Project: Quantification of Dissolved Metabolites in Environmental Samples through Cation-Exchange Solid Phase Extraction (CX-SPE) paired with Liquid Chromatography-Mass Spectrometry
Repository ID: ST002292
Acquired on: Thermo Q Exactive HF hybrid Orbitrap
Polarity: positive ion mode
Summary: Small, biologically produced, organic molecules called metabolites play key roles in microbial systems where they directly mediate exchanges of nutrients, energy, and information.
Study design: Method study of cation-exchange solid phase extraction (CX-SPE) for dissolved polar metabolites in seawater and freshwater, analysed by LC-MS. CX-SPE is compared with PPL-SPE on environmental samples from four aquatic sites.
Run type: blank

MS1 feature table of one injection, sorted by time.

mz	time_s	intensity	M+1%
200.165	289	2.1e4	-
461.273	289	2.1e4	-
225.123	289	2.0e4	-
134.118	290	3.1e4	-
278.139	290	2.3e4	-
301.203	290	2.2e4	-
127.050	290	1.8e4	-
708.512	290	2.6e4	-
153.066	290	2.2e4	-
251.055	290	2.2e4	-
422.203	290	2.1e4	-
175.098	290	2.1e4	-
493.327	290	1.8e4	-
328.202	290	1.8e4	-
176.119	290	1.8e4	-
315.218	291	2.9e4	-
134.071	291	2.9e4	-
314.180	291	2.1e4	-
141.066	293	2.4e4	-
244.264	293	2.1e4	-
317.171	293	2.0e4	-
244.154	293	1.8e4	-
245.113	294	2.6e4	-
154.086	294	2.4e4	-
279.160	294	2.3e4	-
141.102	294	2.2e4	-
104.107	294	2.2e4	-
227.767	294	2.1e4	-
126.055	294	2.0e4	-
186.008	294	2.0e4	-
439.211	294	1.8e4	-
227.183	294	1.7e4	-
177.113	295	1.8e4	-
346.118	296	6.0e4	-
273.976	296	5.5e4	-
227.071	296	2.6e4	-
398.125	296	1.9e4	-
152.107	296	1.8e4	-
484.178	297	4.1e4	-
512.504	297	2.9e4	-
240.123	297	2.3e4	-
485.064	298	3.3e4	-
67.030	298	2.5e4	-
179.082	298	2.3e4	-
86.097	298	2.2e4	-
194.129	298	1.9e4	-
318.300	299	2.4e4	-
88.051	299	2.2e4	-
301.203	299	2.1e4	-
370.187	300	1.8e4	-
89.072	301	6.1e4	-
445.384	301	5.9e4	-
141.047	301	4.1e4	-
117.066	301	2.1e4	-
113.060	301	2.1e4	-
164.118	301	1.8e4	-
73.066	301	1.7e4	-
370.234	301	1.7e4	-
250.941	301	1.6e4	-
398.265	302	3.1e4	-
224.100	302	2.5e4	-
120.056	302	2.2e4	-
300.202	302	2.2e4	-
164.107	302	2.0e4	-
261.160	302	2.0e4	-
227.110	303	3.1e4	-
117.103	303	2.1e4	-
84.045	304	2.4e4	-
73.085	304	2.0e4	-
150.092	304	1.9e4	-
124.112	304	1.8e4	-
82.049	304	1.7e4	-
404.078	305	2.6e4	-
177.033	305	2.1e4	-
196.097	306	2.6e4	-
141.066	306	2.3e4	-
383.134	306	2.1e4	-
139.018	306	2.0e4	-
120.066	306	1.9e4	-
172.133	306	1.7e4	-
274.111	307	7.9e4	-
175.098	307	2.0e4	-
227.764	307	1.9e4	-
240.142	307	1.7e4	-
390.239	307	1.7e4	-
398.265	307	2.5e4	-
279.159	307	2.4e4	-
199.049	307	1.9e4	-
224.092	307	1.9e4	-
406.057	307	1.8e4	-
121.076	307	1.7e4	-
182.118	308	2.0e4	-
151.012	308	1.6e4	-
191.082	309	4.1e4	-
154.098	309	3.5e4	-
146.081	309	3.1e4	-
207.124	309	2.3e4	-
185.129	309	2.3e4	-
328.202	309	1.9e4	-
94.053	309	1.7e4	-
416.021	310	2.8e4	-
203.110	310	2.4e4	-
237.124	310	2.3e4	-
184.133	310	2.2e4	-
195.077	310	2.1e4	-
289.249	310	2.1e4	-
91.042	310	1.9e4	-
220.170	310	1.7e4	-
141.102	310	1.7e4	-
67.030	311	1.9e4	-
194.997	312	1.7e4	-
105.034	312	1.6e4	-
461.274	313	2.1e4	-
286.177	313	1.6e4	-
163.087	315	1.9e4	-
255.207	315	1.9e4	-
202.108	315	1.7e4	-
140.071	316	3.5e4	-
358.234	316	3.4e4	-
258.169	316	2.3e4	-
217.090	316	1.7e4	-
187.079	317	1.2e5	-
209.013	317	2.5e4	-
98.061	317	2.4e4	-
141.114	317	2.1e4	-
364.212	317	2.0e4	-
194.129	317	2.0e4	-
533.351	318	3.0e4	-
449.265	318	2.0e4	-
119.086	318	2.0e4	-
352.260	318	2.0e4	-
216.124	318	1.8e4	-
263.139	318	1.7e4	-
105.045	319	1.4e5	-
123.081	319	2.6e4	-
240.123	319	2.4e4	-
144.102	319	2.2e4	-
149.060	319	2.2e4	-
205.097	320	2.7e4	-
235.913	320	2.3e4	-
145.097	320	2.0e4	-
591.404	321	2.0e4	-
105.034	321	1.7e4	-
344.229	321	1.7e4	-
432.238	322	4.8e4	-
153.077	322	2.3e4	-
398.126	322	2.1e4	-
234.186	322	1.9e4	-
184.170	322	2.0e4	-
284.197	323	6.5e4	-
208.170	323	2.7e4	-
308.197	323	2.7e4	-
227.183	323	2.0e4	-
124.112	323	2.0e4	-
167.082	324	3.1e4	-
297.192	324	2.0e4	-
410.184	324	1.9e4	-
151.033	324	1.9e4	-
385.197	324	1.6e4	-
118.111	325	2.5e4	-
540.535	325	1.9e4	-
154.050	325	1.8e4	-
335.029	326	3.8e4	-
143.118	326	2.4e4	-
108.081	326	2.3e4	-
235.108	326	2.3e4	-
157.134	326	2.0e4	-
165.139	326	1.8e4	-
100.040	327	7.6e4	-
258.157	327	4.8e4	-
487.654	327	3.7e4	-
252.138	327	2.5e4	-
182.118	327	2.3e4	-
325.225	327	1.9e4	-
181.113	328	3.9e4	-
128.107	328	2.5e4	-
161.096	328	2.2e4	-
150.113	328	1.9e4	-
114.067	329	3.9e4	-
520.355	329	3.6e4	-
107.071	329	2.5e4	-
121.029	329	2.4e4	-
229.127	329	2.3e4	-
213.160	329	2.2e4	-
209.129	329	2.1e4	-
167.118	329	1.9e4	-
449.265	329	1.7e4	-
117.066	330	4.1e4	-
553.219	330	2.4e4	-
244.154	330	2.4e4	-
141.102	330	2.1e4	-
504.984	330	2.0e4	-
217.107	330	1.9e4	-
164.107	330	1.9e4	-
150.092	330	1.9e4	-
202.087	331	5.6e4	-
163.075	331	3.1e4	-
383.400	331	2.9e4	-
211.108	331	2.5e4	-
275.104	331	2.2e4	-
240.123	331	2.2e4	-
354.337	331	2.0e4	-
219.113	332	3.1e4	-
366.211	332	2.6e4	-
250.942	332	2.3e4	-
314.180	332	2.1e4	-
485.064	332	2.0e4	-
227.760	332	1.9e4	-
192.945	333	7.9e4	-
678.997	333	6.3e4	-
700.098	333	3.6e4	-
259.149	333	2.9e4	-
233.915	333	2.9e4	-
84.045	333	2.5e4	-
184.133	333	2.0e4	-
112.062	333	1.9e4	-
530.143	334	1.3e5	19
615.121	334	7.5e4	-
148.993	334	5.1e4	-
292.014	334	4.4e4	-
143.154	334	4.1e4	-
209.154	334	4.0e4	-
215.103	334	2.9e4	-
382.110	334	2.9e4	-
475.298	334	2.6e4	-
126.086	334	2.6e4	-
362.900	334	2.5e4	-
251.055	334	2.4e4	-
240.142	334	2.3e4	-
388.197	334	2.1e4	-
82.053	334	2.1e4	-
394.190	334	3.6e4	-
427.108	334	3.6e4	-
212.898	334	3.4e4	-
420.006	334	3.0e4	-
224.092	334	2.6e4	-
158.097	334	2.3e4	-
573.987	334	2.3e4	-
412.993	334	2.2e4	-
256.264	334	2.2e4	-
216.095	334	2.1e4	-
199.049	334	2.0e4	-
111.081	334	2.0e4	-
663.454	334	1.9e4	-
102.067	334	1.8e4	-
273.147	334	1.8e4	-
404.033	335	1.6e5	-
269.035	335	1.2e5	-
489.011	335	6.1e4	-
277.199	335	5.1e4	-
123.941	335	3.7e4	-
424.599	335	3.4e4	-
91.051	335	2.9e4	-
680.995	335	2.8e4	-
294.134	335	2.6e4	-
337.184	335	2.6e4	-
146.081	335	2.4e4	-
202.108	335	2.3e4	-
318.301	335	2.3e4	-
234.185	335	2.2e4	-
105.034	335	2.2e4	-
342.218	335	2.0e4	-
240.233	335	1.7e4	-
313.176	336	1.3e5	-
384.222	336	8.1e4	-
492.324	336	5.7e4	39
353.207	336	3.9e4	-
138.055	336	2.0e4	-
145.097	336	2.0e4	-
117.103	336	1.7e4	-
98.985	337	4.6e4	-
224.100	337	2.6e4	-
785.075	337	1.9e4	-
252.940	337	1.8e4	-
339.346	338	1.1e5	-
223.977	338	5.3e4	-
198.113	338	3.8e4	-
225.123	338	2.5e4	-
246.134	338	2.5e4	-
247.166	338	2.5e4	-
67.030	338	2.5e4	-
209.013	338	2.2e4	-
252.138	338	2.0e4	-
217.107	338	1.8e4	-
283.165	338	1.7e4	-
265.004	339	1.8e5	-
268.015	339	1.1e5	-
277.922	339	4.0e4	-
288.144	339	2.8e4	-
397.398	339	2.6e4	-
392.192	339	2.3e4	-
540.535	339	2.1e4	-
227.184	339	1.9e4	-
243.134	339	1.7e4	-
94.053	339	1.7e4	-
216.033	340	3.5e4	-
158.081	340	3.0e4	-
421.234	340	3.0e4	-
244.118	340	2.3e4	-
132.066	340	2.1e4	-
148.112	340	1.9e4	-
407.050	340	1.8e4	-
181.102	341	7.4e4	-
229.199	341	3.1e4	-
154.050	341	1.9e4	-
120.081	342	8.9e4	-
134.090	342	2.5e4	-
132.056	342	2.5e4	-
255.207	342	2.3e4	-
211.108	342	2.2e4	-
168.066	342	2.2e4	-
193.159	342	2.2e4	-
286.202	342	2.2e4	-
212.164	342	2.0e4	-
182.118	342	2.0e4	-
166.086	343	1.1e5	-
297.192	343	2.2e4	-
371.327	343	1.7e4	-
135.097	344	8.5e4	-
182.045	344	3.2e4	-
127.125	345	4.4e4	-
288.207	345	3.0e4	-
173.130	345	2.9e4	-
244.264	345	2.5e4	-
196.097	345	2.5e4	-
205.097	345	2.4e4	-
388.254	345	2.0e4	-
163.087	345	1.7e4	-
136.051	346	6.1e4	-
128.131	347	1.6e5	-
151.092	347	2.6e4	-
195.076	347	1.9e4	-
406.041	348	4.1e4	-
344.228	348	2.3e4	-
113.084	348	2.2e4	-
182.154	348	2.0e4	-
214.180	348	2.0e4	-
385.197	348	2.0e4	-
100.087	348	2.0e4	-
165.139	348	1.8e4	-
139.018	349	2.2e4	-
221.092	349	2.0e4	-
355.102	349	1.9e4	-
277.085	350	2.6e4	-
245.113	350	2.3e4	-
126.055	350	2.1e4	-
170.093	350	1.9e4	-
289.176	350	1.8e4	-
94.053	351	1.7e4	-
203.110	352	2.1e4	-
177.114	352	1.9e4	-
105.045	353	1.3e5	-
372.961	353	2.8e4	-
407.050	353	2.3e4	-
106.066	353	1.9e4	-
112.062	354	2.8e4	-
163.050	354	2.7e4	-
120.056	354	2.7e4	-
146.081	354	2.0e4	-
225.123	354	1.9e4	-
240.233	354	1.8e4	-
146.118	355	2.6e4	-
164.107	355	2.3e4	-
149.060	355	2.1e4	-
117.103	356	2.1e4	-
243.134	356	1.7e4	-
191.129	356	1.7e4	-
134.097	356	1.7e4	-
398.995	356	1.6e4	-
207.124	357	2.2e4	-
216.124	357	2.1e4	-
251.055	357	1.9e4	-
316.321	357	1.8e4	-
331.202	358	3.4e4	-
218.211	358	2.9e4	-
158.097	358	2.5e4	-
289.249	358	2.2e4	-
224.100	358	2.1e4	-
218.175	359	3.6e4	-
223.108	359	3.3e4	-
399.972	359	2.5e4	-
461.139	359	2.3e4	-
388.254	359	2.0e4	-
663.453	359	1.8e4	-
251.223	359	1.7e4	-
337.184	360	2.0e4	-
345.181	361	3.3e4	-
136.076	361	2.4e4	-
145.097	361	2.1e4	-
168.066	361	2.0e4	-
127.050	362	3.2e4	-
86.097	362	2.5e4	-
536.166	362	2.0e4	-
244.118	362	1.8e4	-
231.106	363	5.5e4	-
421.234	363	3.1e4	-
366.211	363	2.3e4	-
217.107	363	2.0e4	-
314.180	363	1.8e4	-
210.185	363	1.7e4	-
